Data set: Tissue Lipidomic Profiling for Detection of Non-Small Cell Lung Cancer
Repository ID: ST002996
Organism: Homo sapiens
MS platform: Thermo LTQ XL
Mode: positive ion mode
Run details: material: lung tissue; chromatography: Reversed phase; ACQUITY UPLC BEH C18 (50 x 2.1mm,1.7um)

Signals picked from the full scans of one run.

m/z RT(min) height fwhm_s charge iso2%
774.5884 8.82 6.1e7 30 1 15
744.5421 8.83 8.4e7 34 1 10
797.6425 8.85 1.1e7 20 1 -
720.5789 8.91 2.2e8 31 1 14
824.6029 8.91 5.7e6 34 - -
746.5940 8.99 2.8e8 32 1 11
830.6699 8.99 5.2e6 21 - -
816.5618 9.01 9.7e6 38 1 -
660.5460 9.03 7.4e6 19 - -
603.5248 9.05 5.4e6 37 - -
814.5466 9.05 5.3e6 67 - -
723.5881 9.05 5.2e6 31 - -
796.6090 9.09 6.9e7 25 1 14
634.5311 9.09 5.7e6 35 - -
770.5932 9.10 1.3e7 23 - -
822.6237 9.10 1.2e7 29 1 -
771.5965 9.16 6.6e6 29 - -
759.5617 9.20 1.4e7 57 - -
800.6041 9.22 1.5e7 19 - -
794.5577 9.26 1.2e7 26 1 -
808.5728 9.26 7.2e6 56 - -
849.6437 9.26 6.8e6 20 - -
703.5644 9.30 1.9e7 102 - -
725.5203 9.30 5.4e6 32 - -
838.6198 9.32 9.3e7 26 1 -
848.6403 9.32 8.2e6 26 - -
801.6077 9.32 7.0e6 21 - -
770.5583 9.34 4.0e7 31 1 16
676.5179 9.36 9.5e6 20 - -
780.5723 9.36 6.8e6 31 - -
783.5611 9.39 9.0e6 86 - -
840.6262 9.43 1.6e7 27 - -
706.5280 9.43 6.4e6 52 - -
752.5482 9.45 2.1e8 29 1 14
778.5634 9.45 3.1e7 32 1 -
773.6130 9.45 1.9e7 42 - -
864.6349 9.45 7.4e6 30 - -
702.5333 9.47 9.0e7 27 1 -
611.5338 9.49 6.1e6 22 - -
772.6098 9.51 3.8e7 43 - -
